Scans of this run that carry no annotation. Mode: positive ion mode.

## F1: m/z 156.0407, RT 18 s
peaks <- data.frame(mzs = c(95.0597, 96.9669, 110.0702, 112.0512, 124.0353, 130.0619, 137.0480, 145.1190, 156.0405),
  intensities = c(5, 5, 143, 41, 8, 11, 7, 8, 999))

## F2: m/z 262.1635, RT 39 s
peaks <- data.frame(mzs = c(85.0268, 86.0958, 98.9774, 130.0499, 132.1027, 145.0476, 203.0221, 215.1404, 219.0180, 262.1638),
  intensities = c(155, 149, 115, 130, 201, 151, 96, 98, 111, 999))

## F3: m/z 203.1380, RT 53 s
peaks <- data.frame(mzs = c(85.0275, 86.0952, 87.0982, 98.9781, 111.9823, 155.9722, 158.9773, 174.9855, 195.0219, 203.1355),
  intensities = c(316, 999, 171, 270, 167, 476, 249, 132, 117, 547))

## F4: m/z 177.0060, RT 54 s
peaks <- data.frame(mzs = c(77.9006, 98.9747, 116.9320, 116.9769, 129.0982, 130.0399, 138.0221, 158.9970, 160.0732, 177.0062),
  intensities = c(94, 999, 74, 184, 87, 107, 82, 232, 548, 556))

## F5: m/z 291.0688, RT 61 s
peaks <- data.frame(mzs = c(98.9753, 159.0272, 160.0272, 173.0134, 207.0160, 233.0337, 272.1378, 272.1673, 276.1035, 291.0715),
  intensities = c(66, 999, 107, 77, 77, 163, 70, 70, 86, 543))

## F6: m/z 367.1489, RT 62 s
peaks <- data.frame(mzs = c(156.0835, 182.0632, 188.0664, 202.0842, 229.1020, 230.0824, 236.9691, 247.1059, 332.1205, 367.1466),
  intensities = c(305, 343, 319, 219, 354, 270, 270, 506, 270, 999))

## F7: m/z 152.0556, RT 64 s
peaks <- data.frame(mzs = c(124.0201, 124.9742, 130.0216, 132.9641, 135.0279, 135.0597, 147.0023, 152.0562),
  intensities = c(55, 53, 80, 84, 158, 78, 62, 999))

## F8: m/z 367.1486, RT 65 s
peaks <- data.frame(mzs = c(137.0447, 156.0793, 184.0754, 188.0720, 192.9827, 202.0854, 230.0759, 235.0144, 247.1059, 367.1490),
  intensities = c(211, 203, 258, 341, 255, 305, 300, 397, 239, 999))

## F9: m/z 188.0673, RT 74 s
peaks <- data.frame(mzs = c(98.9724, 99.9765, 100.9884, 120.9695, 132.1019, 143.0039, 143.1168, 152.9734, 163.0207, 188.0676),
  intensities = c(220, 69, 63, 65, 119, 139, 141, 67, 96, 999))

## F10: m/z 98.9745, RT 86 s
peaks <- data.frame(mzs = c(77.9971, 98.9739),
  intensities = c(38, 999))

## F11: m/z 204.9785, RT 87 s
peaks <- data.frame(mzs = c(98.9742, 132.9564, 144.9794, 158.9737, 158.9982, 163.0184, 176.9816, 177.0057, 181.0268, 195.0170),
  intensities = c(999, 408, 291, 746, 428, 276, 634, 338, 276, 330))

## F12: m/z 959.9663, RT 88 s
peaks <- data.frame(mzs = c(203.0536, 465.8042, 529.9734, 559.3799, 708.9583, 827.9335, 922.0012, 922.0513, 957.9955, 959.9748),
  intensities = c(90, 106, 121, 102, 98, 106, 231, 106, 200, 999))

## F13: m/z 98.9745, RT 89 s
peaks <- data.frame(mzs = c(98.4670, 98.9533, 98.9749, 99.0423),
  intensities = c(34, 25, 999, 15))

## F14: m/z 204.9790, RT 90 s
peaks <- data.frame(mzs = c(98.9745, 116.9849, 121.9659, 134.9970, 158.9763, 158.9958, 162.9908, 163.9640, 176.9847, 177.0043),
  intensities = c(999, 187, 119, 147, 215, 609, 253, 122, 578, 403))

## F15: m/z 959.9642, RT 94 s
peaks <- data.frame(mzs = c(252.0616, 288.9312, 476.0589, 506.5134, 562.0577, 601.5398, 790.3462, 794.8718, 957.9958, 959.9614),
  intensities = c(121, 121, 195, 133, 137, 117, 109, 137, 168, 999))

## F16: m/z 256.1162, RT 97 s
peaks <- data.frame(mzs = c(132.9564, 154.9927, 155.9730, 173.9872, 174.9655, 184.9903, 192.8966, 196.0566, 229.0161, 256.1180),
  intensities = c(343, 136, 999, 413, 111, 116, 120, 210, 128, 879))

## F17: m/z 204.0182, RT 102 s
peaks <- data.frame(mzs = c(98.9742, 116.9864, 121.9678, 158.9721, 158.9936, 176.0254, 176.9884, 177.0053, 186.0122, 195.0178),
  intensities = c(999, 285, 207, 468, 519, 176, 601, 855, 203, 503))

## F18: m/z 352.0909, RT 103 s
peaks <- data.frame(mzs = c(97.0269, 112.0493, 124.9877, 127.0351, 232.8944, 258.9219, 281.3485, 291.9803, 316.0832, 323.0117),
  intensities = c(308, 999, 104, 113, 109, 117, 143, 130, 169, 109))

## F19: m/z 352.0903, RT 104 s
peaks <- data.frame(mzs = c(97.0274, 112.0514, 182.0796, 223.0215, 225.9984, 231.0415, 240.9771, 251.1307, 277.9992, 290.9563),
  intensities = c(535, 999, 108, 115, 142, 173, 122, 125, 105, 108))

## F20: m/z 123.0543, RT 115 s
peaks <- data.frame(mzs = c(112.0056, 123.0535),
  intensities = c(64, 999))

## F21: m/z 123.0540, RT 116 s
peaks <- data.frame(mzs = c(123.0031, 123.0544),
  intensities = c(121, 999))

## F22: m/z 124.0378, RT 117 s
peaks <- data.frame(mzs = c(106.0665, 124.0379),
  intensities = c(45, 999))

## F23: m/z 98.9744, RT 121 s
peaks <- data.frame(mzs = c(98.9745, 99.0437),
  intensities = c(999, 27))

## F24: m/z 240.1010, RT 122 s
peaks <- data.frame(mzs = c(98.9728, 116.0499, 140.0004, 158.9966, 159.0943, 195.0198, 196.1147, 196.9945, 213.1055, 240.0999),
  intensities = c(117, 64, 71, 102, 67, 107, 100, 67, 71, 999))

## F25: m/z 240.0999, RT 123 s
peaks <- data.frame(mzs = c(85.0984, 98.9732, 129.0712, 140.0016, 143.0153, 158.0171, 174.9906, 185.8867, 218.0342, 240.0994),
  intensities = c(120, 104, 112, 120, 128, 136, 104, 108, 108, 999))

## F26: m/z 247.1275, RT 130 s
peaks <- data.frame(mzs = c(86.0972, 98.9735, 132.0992, 158.9744, 158.9998, 177.0094, 201.1120, 207.0180, 222.9865, 247.1250),
  intensities = c(227, 271, 137, 166, 310, 303, 163, 153, 175, 999))

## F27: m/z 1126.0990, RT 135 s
peaks <- data.frame(mzs = c(146.0572, 188.0699, 189.0717, 205.0967, 206.0939, 242.0951, 789.9874, 921.9011, 922.0106, 923.0162),
  intensities = c(60, 664, 51, 999, 71, 31, 38, 44, 485, 94))

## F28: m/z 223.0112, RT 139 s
peaks <- data.frame(mzs = c(98.9750, 120.0803, 140.9661, 147.1129, 158.9704, 163.0233, 176.9584, 180.9340, 199.0061, 208.1436),
  intensities = c(233, 999, 166, 131, 102, 117, 113, 99, 95, 159))

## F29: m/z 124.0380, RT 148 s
peaks <- data.frame(mzs = c(123.0541, 123.3078, 124.0371, 124.0583),
  intensities = c(999, 21, 416, 127))

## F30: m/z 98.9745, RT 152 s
peaks <- data.frame(mzs = c(97.9911, 98.9743),
  intensities = c(37, 999))

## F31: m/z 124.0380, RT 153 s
peaks <- data.frame(mzs = c(83.0583, 115.9688, 124.0374),
  intensities = c(124, 118, 999))

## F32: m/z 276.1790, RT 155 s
peaks <- data.frame(mzs = c(85.0276, 115.0754, 132.0618, 132.9571, 155.9733, 177.0059, 189.0057, 214.9805, 225.0323, 276.1802),
  intensities = c(251, 304, 117, 176, 138, 124, 148, 173, 131, 999))

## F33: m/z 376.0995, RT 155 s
peaks <- data.frame(mzs = c(98.0970, 136.0605, 137.0639, 143.0469, 144.0743, 223.9804, 258.0531, 275.9186, 290.0727, 319.1998),
  intensities = c(104, 999, 119, 93, 84, 107, 93, 81, 84, 130))

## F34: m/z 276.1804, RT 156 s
peaks <- data.frame(mzs = c(94.0312, 132.0569, 155.9737, 173.9863, 189.0085, 193.0387, 207.0109, 215.9952, 239.2212, 276.1796),
  intensities = c(110, 145, 603, 247, 153, 157, 235, 172, 114, 999))

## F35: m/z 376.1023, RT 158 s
peaks <- data.frame(mzs = c(127.9978, 135.0776, 136.0600, 152.0626, 158.0770, 229.0643, 229.1160, 243.0359, 374.2873, 376.1042),
  intensities = c(66, 60, 999, 110, 62, 58, 71, 62, 66, 220))

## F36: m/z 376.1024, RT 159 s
peaks <- data.frame(mzs = c(136.0607, 201.0280, 253.9016, 315.0097, 315.0938, 319.0504, 333.9566, 335.0548, 335.9563, 376.1019),
  intensities = c(999, 92, 89, 95, 92, 92, 85, 107, 139, 623))

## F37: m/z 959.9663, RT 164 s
peaks <- data.frame(mzs = c(242.9730, 274.9208, 409.9541, 453.5200, 648.9506, 736.0499, 813.0654, 847.4777, 957.9949, 959.9630),
  intensities = c(88, 85, 91, 104, 104, 75, 108, 95, 147, 999))

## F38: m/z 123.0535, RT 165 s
peaks <- data.frame(mzs = c(122.0187, 122.5412, 122.9376, 123.0544),
  intensities = c(41, 68, 68, 999))

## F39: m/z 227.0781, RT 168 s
peaks <- data.frame(mzs = c(98.9749, 140.0011, 167.9774, 176.0246, 191.0850, 202.9943, 205.0250, 207.0248, 210.0463, 227.0746),
  intensities = c(128, 179, 85, 112, 85, 88, 80, 80, 101, 999))

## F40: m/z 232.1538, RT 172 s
peaks <- data.frame(mzs = c(85.0278, 86.0981, 144.9558, 156.9573, 174.9683, 181.0043, 190.9515, 192.9715, 208.9766, 232.1555),
  intensities = c(260, 222, 143, 124, 166, 132, 147, 151, 226, 999))

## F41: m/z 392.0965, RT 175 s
peaks <- data.frame(mzs = c(97.0278, 152.0555, 153.0564, 254.1174, 263.0219, 272.1214, 302.1216, 344.9617, 386.2000, 392.0977),
  intensities = c(184, 999, 83, 105, 38, 44, 41, 38, 41, 105))

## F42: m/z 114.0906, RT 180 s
peaks <- data.frame(mzs = c(90.9479, 114.0910),
  intensities = c(99, 999))

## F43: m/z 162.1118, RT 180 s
peaks <- data.frame(mzs = c(91.0371, 101.9479, 102.0897, 115.0543, 116.9728, 132.9656, 134.9429, 144.9737, 145.0159, 162.1091),
  intensities = c(62, 62, 70, 81, 81, 59, 56, 54, 62, 999))

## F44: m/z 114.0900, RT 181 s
peaks <- data.frame(mzs = c(90.9469, 114.0911),
  intensities = c(149, 999))

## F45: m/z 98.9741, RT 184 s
peaks <- data.frame(mzs = c(77.9964, 87.0050, 98.9733),
  intensities = c(52, 109, 999))

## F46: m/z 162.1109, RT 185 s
peaks <- data.frame(mzs = c(102.0900, 116.0178, 126.0367, 140.0294, 142.9612, 145.0113, 162.1115),
  intensities = c(92, 85, 100, 100, 81, 200, 999))

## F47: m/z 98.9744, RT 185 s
peaks <- data.frame(mzs = c(96.0081, 98.9735),
  intensities = c(241, 999))

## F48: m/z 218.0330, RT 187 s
peaks <- data.frame(mzs = c(87.0436, 98.9753, 116.9807, 150.9673, 158.9986, 173.9830, 176.9347, 177.0045, 195.0171, 198.9831),
  intensities = c(233, 999, 330, 270, 451, 225, 240, 774, 849, 270))

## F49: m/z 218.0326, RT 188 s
peaks <- data.frame(mzs = c(84.9585, 98.9754, 150.9665, 158.9958, 173.9853, 177.0077, 190.1152, 195.0322, 195.0596, 200.0255),
  intensities = c(138, 999, 147, 465, 152, 718, 161, 239, 193, 207))

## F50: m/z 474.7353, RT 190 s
peaks <- data.frame(mzs = c(86.0944, 129.1020, 145.0568, 185.1610, 213.1573, 226.1129, 244.1263, 425.2026, 473.2314, 474.7350),
  intensities = c(118, 197, 97, 331, 204, 111, 173, 104, 287, 999))

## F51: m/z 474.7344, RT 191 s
peaks <- data.frame(mzs = c(86.0934, 110.0726, 129.1003, 171.1109, 185.1592, 213.1584, 465.7360, 472.2218, 472.2546, 474.7382),
  intensities = c(653, 341, 351, 291, 437, 427, 301, 412, 502, 999))

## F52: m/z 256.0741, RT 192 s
peaks <- data.frame(mzs = c(112.0491, 132.9587, 155.9800, 156.9681, 171.9825, 173.9616, 173.9865, 222.1433, 254.1183, 256.0721),
  intensities = c(999, 76, 136, 73, 88, 75, 90, 58, 207, 95))

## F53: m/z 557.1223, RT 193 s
peaks <- data.frame(mzs = c(130.0501, 177.0326, 188.0350, 231.0428, 250.0365, 252.0538, 325.0509, 428.0808, 482.0935, 557.1185),
  intensities = c(109, 288, 132, 180, 350, 562, 139, 449, 322, 999))

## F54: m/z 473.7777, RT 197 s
peaks <- data.frame(mzs = c(129.1003, 136.0591, 147.1135, 218.0605, 308.0872, 343.0689, 438.2565, 472.2301, 472.2738, 473.7780),
  intensities = c(93, 103, 218, 113, 105, 113, 111, 133, 210, 999))

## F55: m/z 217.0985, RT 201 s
peaks <- data.frame(mzs = c(86.0934, 98.9747, 132.9544, 144.0809, 146.0598, 155.9725, 173.9876, 174.9844, 210.9825, 217.1021),
  intensities = c(185, 152, 313, 887, 165, 455, 142, 171, 122, 999))

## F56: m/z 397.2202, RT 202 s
peaks <- data.frame(mzs = c(86.0955, 129.1021, 136.0598, 185.1608, 213.1599, 226.1156, 265.1141, 268.0785, 352.6974, 397.2212),
  intensities = c(149, 289, 140, 278, 146, 118, 213, 140, 133, 999))

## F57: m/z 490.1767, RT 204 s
peaks <- data.frame(mzs = c(86.0962, 126.0344, 136.0619, 171.0564, 177.0318, 318.1259, 377.1034, 462.1861, 487.2399, 490.1786),
  intensities = c(175, 147, 105, 150, 195, 98, 101, 95, 175, 999))

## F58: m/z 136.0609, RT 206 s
peaks <- data.frame(mzs = c(100.0140, 109.9400, 118.0588, 119.0338, 119.0523, 120.0367, 126.0421, 136.0628),
  intensities = c(85, 68, 73, 82, 48, 130, 68, 999))

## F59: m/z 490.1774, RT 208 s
peaks <- data.frame(mzs = c(86.0973, 126.0366, 129.1031, 171.0579, 177.0304, 246.1707, 290.1203, 320.0682, 488.2593, 490.1761),
  intensities = c(87, 53, 144, 181, 85, 195, 98, 51, 110, 999))

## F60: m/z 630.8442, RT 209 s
peaks <- data.frame(mzs = c(86.0941, 129.1018, 185.1645, 213.1245, 240.1375, 241.0807, 627.2928, 628.6135, 629.3124, 630.8415),
  intensities = c(111, 177, 257, 135, 120, 139, 124, 177, 118, 999))

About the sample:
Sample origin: Mus musculus
Acquired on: maXis
Health: autism spectrum disorder model
Data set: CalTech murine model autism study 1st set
